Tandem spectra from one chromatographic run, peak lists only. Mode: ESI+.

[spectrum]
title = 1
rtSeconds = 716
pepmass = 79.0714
M/Z	Height
61.0108	342
62.0187	84
62.9901	38
63.9979	999

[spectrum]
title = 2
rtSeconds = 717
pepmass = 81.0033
M/Z	Height
61.0109	16
63.0066	353
64.0145	86
64.9859	34
65.9937	999

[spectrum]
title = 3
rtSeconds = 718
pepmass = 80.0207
M/Z	Height
53.0388	7
62.0104	79
62.0142	217
62.9901	12
63.0181	19
63.0220	50
63.9979	348
64.9974	233
65.0012	300
80.0216	377
80.0246	999

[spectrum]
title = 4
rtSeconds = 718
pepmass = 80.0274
M/Z	Height
53.0389	9
62.0104	84
62.0141	214
62.9901	12
63.0181	18
63.0220	49
63.9979	345
64.9975	239
65.0011	294
80.0244	999

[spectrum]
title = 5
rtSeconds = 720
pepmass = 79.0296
M/Z	Height
61.0108	338
62.0187	83
62.9901	35
63.9979	999

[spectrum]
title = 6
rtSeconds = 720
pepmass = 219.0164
M/Z	Height
61.0109	23
116.9664	23
130.9820	68
144.9977	260
159.0134	999
159.0805	19
173.0291	119
173.0964	21
174.9905	16
176.9699	19
189.0913	17
201.0916	23
205.0013	24
219.0170	114

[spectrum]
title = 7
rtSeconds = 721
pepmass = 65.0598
M/Z	Height
51.6867	697
53.0025	999
53.3767	765
59.6459	734
60.6884	780
61.9712	675

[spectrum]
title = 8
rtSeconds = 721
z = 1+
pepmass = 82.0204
M/Z	Height
62.0142	10
64.0100	215
64.9859	10
65.0178	46
65.9937	341
66.9971	279
80.0577	8
82.0206	999

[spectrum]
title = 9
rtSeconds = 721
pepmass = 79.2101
M/Z	Height
61.0108	338
62.0187	87
62.9901	35
63.9979	999

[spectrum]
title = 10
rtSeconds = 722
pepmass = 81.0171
M/Z	Height
61.0109	9
63.0066	213
64.0145	51
64.9859	21
65.9937	598
81.0171	999

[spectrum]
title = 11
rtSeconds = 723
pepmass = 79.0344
M/Z	Height
61.0108	340
62.0187	83
62.9901	35
63.9979	999

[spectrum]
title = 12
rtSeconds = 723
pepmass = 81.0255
M/Z	Height
61.0108	15
63.0066	354
64.0144	87
64.9859	36
65.9937	999

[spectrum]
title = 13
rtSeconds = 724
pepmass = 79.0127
M/Z	Height
61.0108	336
62.0187	86
62.9901	35
63.9979	999

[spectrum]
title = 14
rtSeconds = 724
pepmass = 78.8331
M/Z	Height
61.0108	335
62.0187	84
62.9901	37
63.9979	999

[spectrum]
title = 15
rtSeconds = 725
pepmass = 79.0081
M/Z	Height
61.0108	335
62.0187	82
62.9901	35
63.9979	999

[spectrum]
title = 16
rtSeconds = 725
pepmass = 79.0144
M/Z	Height
61.0108	344
62.0187	88
62.9901	34
63.9979	999

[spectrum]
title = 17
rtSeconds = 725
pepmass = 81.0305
M/Z	Height
61.0108	17
63.0066	354
64.0144	85
64.9859	37
65.9937	999

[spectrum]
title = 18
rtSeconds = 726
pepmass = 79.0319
M/Z	Height
61.0109	340
62.0187	81
62.9901	36
63.9979	999

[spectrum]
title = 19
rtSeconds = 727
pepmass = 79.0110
M/Z	Height
61.0109	342
62.0187	82
62.9901	38
63.9979	999

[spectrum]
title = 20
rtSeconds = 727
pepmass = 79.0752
M/Z	Height
61.0108	334
62.0187	82
62.9901	34
63.9979	999

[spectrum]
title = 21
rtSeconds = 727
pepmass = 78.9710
M/Z	Height
61.0108	337
62.0187	84
62.9901	37
63.9979	999

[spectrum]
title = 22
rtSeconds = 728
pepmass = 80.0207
M/Z	Height
53.0388	8
62.0103	85
62.0141	219
62.9901	12
63.0180	19
63.0220	50
63.9979	356
64.9974	243
65.0011	295
80.0216	376
80.0245	999

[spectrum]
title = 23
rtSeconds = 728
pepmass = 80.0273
M/Z	Height
53.0388	8
62.0103	80
62.0141	219
62.9901	11
63.0181	18
63.0220	46
63.9979	359
64.9974	235
65.0011	302
80.0245	999

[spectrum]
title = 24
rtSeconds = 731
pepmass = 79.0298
M/Z	Height
61.0108	333
62.0186	85
62.9901	38
63.9979	999

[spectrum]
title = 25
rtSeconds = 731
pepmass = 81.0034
M/Z	Height
61.0108	14
63.0066	356
64.0144	86
64.9859	39
65.9937	999

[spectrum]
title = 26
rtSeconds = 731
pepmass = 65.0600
M/Z	Height
56.9622	940
59.1997	919
60.2960	999

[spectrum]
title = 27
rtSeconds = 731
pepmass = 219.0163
M/Z	Height
61.0109	22
116.9663	26
130.9820	73
141.0020	15
144.9977	272
156.9977	16
159.0133	999
159.1170	15
173.0290	109
173.0963	16
176.9697	23
201.1025	24
205.0009	26
219.0168	106

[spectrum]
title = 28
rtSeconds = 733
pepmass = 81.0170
M/Z	Height
61.0109	9
63.0066	219
64.0145	52
64.9859	20
65.9937	600
81.0171	999

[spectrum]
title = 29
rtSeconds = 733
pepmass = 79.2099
M/Z	Height
61.0108	337
62.0186	83
62.9901	34
63.9979	999

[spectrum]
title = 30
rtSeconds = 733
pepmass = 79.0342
M/Z	Height
61.0108	335
62.0187	81
62.9901	39
63.9979	999

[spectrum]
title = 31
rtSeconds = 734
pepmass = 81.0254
M/Z	Height
61.0108	17
63.0066	362
64.0145	88
64.9859	33
65.9937	999

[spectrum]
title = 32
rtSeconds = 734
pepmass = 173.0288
M/Z	Height
83.0492	13
101.0599	17
111.0442	46
116.9663	56
129.0547	16
130.9820	88
141.0026	11
144.9976	90
145.1013	11
155.0704	49
156.9977	59
159.0133	999
173.0291	120

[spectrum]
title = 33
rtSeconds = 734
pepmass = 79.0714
M/Z	Height
61.0108	338
62.0186	85
62.9901	37
63.9979	999

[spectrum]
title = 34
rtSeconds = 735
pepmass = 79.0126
M/Z	Height
61.0108	337
62.0186	81
62.9901	36
63.9979	999

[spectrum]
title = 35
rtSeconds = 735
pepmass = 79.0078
M/Z	Height
61.0108	334
62.0187	84
62.9901	36
63.9979	999

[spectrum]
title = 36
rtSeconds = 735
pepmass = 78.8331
M/Z	Height
61.0108	336
62.0187	87
62.9901	37
63.9979	999

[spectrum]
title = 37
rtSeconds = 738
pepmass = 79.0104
M/Z	Height
61.0108	332
62.0187	85
62.9901	35
63.9979	999

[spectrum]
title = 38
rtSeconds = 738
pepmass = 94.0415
M/Z	Height
53.0389	15
65.0387	23
66.0466	181
92.0577	20
94.0415	999

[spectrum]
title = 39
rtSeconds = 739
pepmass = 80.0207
M/Z	Height
53.0388	8
62.0103	86
62.0142	220
62.9901	11
63.0181	20
63.0220	54
63.9979	358
64.9974	243
65.0012	303
80.0215	380
80.0246	999

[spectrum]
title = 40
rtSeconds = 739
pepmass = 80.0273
M/Z	Height
53.0388	8
62.0103	84
62.0141	225
62.9901	12
63.0181	20
63.0220	51
63.9979	364
64.9974	245
65.0011	303
80.0245	999

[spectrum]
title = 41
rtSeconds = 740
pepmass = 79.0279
M/Z	Height
61.0108	335
62.0186	85
62.9901	37
63.9979	999

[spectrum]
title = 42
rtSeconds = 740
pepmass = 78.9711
M/Z	Height
61.0108	338
62.0186	82
62.9901	38
63.9978	999

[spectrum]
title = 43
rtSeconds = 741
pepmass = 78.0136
M/Z	Height
61.0109	161
62.0187	30
62.9901	999
63.9979	410
78.0135	320

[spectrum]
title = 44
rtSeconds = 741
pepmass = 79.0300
M/Z	Height
61.0108	337
62.0187	84
62.9901	35
63.9979	999

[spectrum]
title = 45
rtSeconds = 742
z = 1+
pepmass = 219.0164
M/Z	Height
61.0109	23
116.9663	23
130.9821	72
144.9977	263
159.0134	999
159.1171	14
173.0291	118
173.0964	14
174.9906	14
176.9699	25
201.0916	15
201.1026	29
205.0013	23
219.0169	112

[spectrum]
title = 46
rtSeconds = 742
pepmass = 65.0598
M/Z	Height
53.2128	999

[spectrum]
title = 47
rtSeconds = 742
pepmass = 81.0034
M/Z	Height
61.0109	15
63.0066	354
64.0145	85
64.9859	35
65.9937	999

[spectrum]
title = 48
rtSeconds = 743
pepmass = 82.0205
M/Z	Height
62.0142	9
64.0100	210
64.9859	12
65.0178	53
65.9937	327
66.9971	280
80.0577	8
82.0205	999

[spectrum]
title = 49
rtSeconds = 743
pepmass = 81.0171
M/Z	Height
61.0109	11
63.0066	216
64.0145	51
64.9859	21
65.9937	590
81.0171	999

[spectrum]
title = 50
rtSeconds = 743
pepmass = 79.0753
M/Z	Height
61.0108	343
62.0187	83
62.9901	36
63.9979	999

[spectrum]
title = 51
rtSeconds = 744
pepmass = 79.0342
M/Z	Height
61.0108	335
62.0186	89
62.9901	36
63.9979	999

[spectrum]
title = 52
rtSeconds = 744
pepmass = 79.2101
M/Z	Height
61.0108	328
62.0187	80
62.9901	38
63.9979	999

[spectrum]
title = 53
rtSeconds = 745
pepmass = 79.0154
M/Z	Height
61.0108	340
62.0186	82
62.9901	37
63.9979	999

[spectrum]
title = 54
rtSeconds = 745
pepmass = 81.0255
M/Z	Height
61.0108	15
63.0066	358
64.0144	85
64.9859	35
65.9936	999

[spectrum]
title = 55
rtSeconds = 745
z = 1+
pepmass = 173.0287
M/Z	Height
83.0492	14
101.0599	22
111.0442	54
116.9663	56
129.0548	19
130.9820	87
141.0024	14
144.9977	91
145.1012	13
155.0704	47
156.9977	56
159.0133	999
173.0291	118

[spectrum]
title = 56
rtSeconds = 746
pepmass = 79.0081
M/Z	Height
61.0108	337
62.0186	86
62.9901	37
63.9979	999

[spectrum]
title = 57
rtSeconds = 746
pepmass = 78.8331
M/Z	Height
61.0108	346
62.0186	85
62.9901	37
63.9979	999

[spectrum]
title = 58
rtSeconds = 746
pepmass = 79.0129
M/Z	Height
61.0108	331
62.0187	85
62.9901	36
63.9979	999

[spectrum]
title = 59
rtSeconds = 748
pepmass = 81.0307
M/Z	Height
61.0108	13
63.0066	357
64.0144	84
64.9859	38
65.9937	999

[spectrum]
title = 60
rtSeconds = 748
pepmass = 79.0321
M/Z	Height
61.0108	339
62.0186	84
62.9901	35
63.9979	999

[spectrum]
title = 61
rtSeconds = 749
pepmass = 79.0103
M/Z	Height
61.0108	333
62.0186	88
62.9901	35
63.9979	999

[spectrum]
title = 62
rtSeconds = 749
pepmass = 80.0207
M/Z	Height
53.0388	8
61.0108	6
62.0103	90
62.0141	223
62.9901	12
63.0181	19
63.0220	55
63.9979	370
64.9974	250
65.0011	314
80.0215	397
80.0245	999

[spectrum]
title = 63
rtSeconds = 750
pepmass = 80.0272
M/Z	Height
53.0389	7
61.0108	6
62.0103	84
62.0141	221
62.9900	12
63.0180	19
63.0220	51
63.9979	351
64.9974	238
65.0011	297
80.0245	999

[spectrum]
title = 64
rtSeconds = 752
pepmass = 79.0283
M/Z	Height
61.0108	331
62.0186	83
62.9901	34
63.9978	999

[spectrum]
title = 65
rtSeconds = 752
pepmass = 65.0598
M/Z	Height
52.5636	960
52.5858	999

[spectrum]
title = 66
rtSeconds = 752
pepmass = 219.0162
M/Z	Height
61.0109	24
116.9663	29
130.9820	78
144.9976	289
159.0133	999
159.0806	16
159.1169	23
173.0289	123
173.0960	19
176.9698	19
191.1070	17
201.0914	21
205.0008	26
219.0167	117

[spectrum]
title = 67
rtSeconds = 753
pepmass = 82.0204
M/Z	Height
62.0142	10
63.0066	6
64.0100	210
64.9859	9
65.0178	47
65.9937	326
66.9970	268
80.0578	6
82.0205	999

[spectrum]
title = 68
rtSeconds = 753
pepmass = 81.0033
M/Z	Height
61.0108	15
63.0066	358
64.0144	90
64.9859	35
65.9937	999

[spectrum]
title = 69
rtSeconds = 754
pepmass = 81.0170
M/Z	Height
61.0108	8
63.0066	216
64.0145	51
64.9859	22
65.9937	608
81.0171	999

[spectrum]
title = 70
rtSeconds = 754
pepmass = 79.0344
M/Z	Height
61.0108	342
62.0187	81
62.9901	36
63.9979	999

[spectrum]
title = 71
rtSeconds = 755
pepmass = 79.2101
M/Z	Height
61.0108	328
62.0186	86
62.9901	36
63.9979	999

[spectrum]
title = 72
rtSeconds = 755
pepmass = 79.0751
M/Z	Height
61.0108	337
62.0186	83
62.9901	35
63.9979	999

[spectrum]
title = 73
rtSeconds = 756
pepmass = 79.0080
M/Z	Height
61.0108	342
62.0186	84
62.9901	37
63.9979	999

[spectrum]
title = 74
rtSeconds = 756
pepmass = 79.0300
M/Z	Height
61.0109	346
62.0187	84
62.9901	36
63.9979	999

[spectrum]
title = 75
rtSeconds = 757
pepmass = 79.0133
M/Z	Height
61.0108	330
62.0186	86
62.9901	37
63.9979	999

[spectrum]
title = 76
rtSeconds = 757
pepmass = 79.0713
M/Z	Height
61.0108	335
62.0186	85
62.9901	37
63.9979	999

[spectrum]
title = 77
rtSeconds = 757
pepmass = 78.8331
M/Z	Height
61.0108	343
62.0187	84
62.9901	36
63.9979	999

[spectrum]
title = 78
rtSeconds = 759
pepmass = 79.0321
M/Z	Height
61.0108	344
62.0186	84
62.9901	35
63.9979	999

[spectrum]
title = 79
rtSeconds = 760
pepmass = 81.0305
M/Z	Height
61.0108	17
63.0066	364
64.0144	89
64.9859	36
65.9937	999

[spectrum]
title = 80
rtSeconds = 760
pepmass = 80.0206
M/Z	Height
53.0388	9
62.0103	83
62.0141	212
62.9901	12
63.0181	20
63.0220	50
63.9979	353
64.9974	238
65.0012	287
80.0216	387
80.0245	999

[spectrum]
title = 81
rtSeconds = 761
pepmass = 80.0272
M/Z	Height
53.0388	7
62.0103	86
62.0141	226
62.9901	13
63.0181	20
63.0220	51
63.9979	359
64.9974	241
65.0011	296
80.0245	999

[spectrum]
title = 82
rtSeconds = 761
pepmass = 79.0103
M/Z	Height
61.0109	328
62.0187	83
62.9901	38
63.9979	999

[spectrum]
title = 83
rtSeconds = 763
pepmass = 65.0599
M/Z	Height
51.6653	925
52.1468	999
54.7224	867
61.9000	846

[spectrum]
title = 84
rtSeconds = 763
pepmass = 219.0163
M/Z	Height
61.0108	20
116.9663	27
130.9820	76
144.9977	297
159.0133	999
159.1169	29
173.0291	124
173.0963	24
173.1327	20
176.9697	24
201.0915	23
201.1276	20
205.0011	28
219.0168	114

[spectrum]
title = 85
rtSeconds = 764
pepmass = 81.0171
M/Z	Height
61.0109	9
63.0066	214
64.0145	48
64.9859	22
65.9937	600
81.0171	999

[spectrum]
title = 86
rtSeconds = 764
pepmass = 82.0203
M/Z	Height
62.0142	10
63.0067	6
64.0100	224
64.9859	10
65.0178	49
65.9937	343
66.9971	287
80.0577	7
82.0205	999

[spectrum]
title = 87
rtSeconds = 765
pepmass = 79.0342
M/Z	Height
61.0108	332
62.0186	83
62.9901	35
63.9979	999

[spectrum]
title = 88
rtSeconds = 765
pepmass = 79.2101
M/Z	Height
61.0108	335
62.0187	83
62.9901	40
63.9979	999

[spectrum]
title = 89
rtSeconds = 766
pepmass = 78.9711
M/Z	Height
61.0108	347
62.0186	86
62.9901	36
63.9979	999

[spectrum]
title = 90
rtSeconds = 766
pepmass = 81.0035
M/Z	Height
61.0108	16
63.0066	357
64.0145	85
64.9859	35
65.9937	999

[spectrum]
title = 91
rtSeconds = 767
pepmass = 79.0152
M/Z	Height
61.0108	338
62.0186	84
62.9901	36
63.9979	999

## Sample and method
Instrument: Q Exactive HF
Sample: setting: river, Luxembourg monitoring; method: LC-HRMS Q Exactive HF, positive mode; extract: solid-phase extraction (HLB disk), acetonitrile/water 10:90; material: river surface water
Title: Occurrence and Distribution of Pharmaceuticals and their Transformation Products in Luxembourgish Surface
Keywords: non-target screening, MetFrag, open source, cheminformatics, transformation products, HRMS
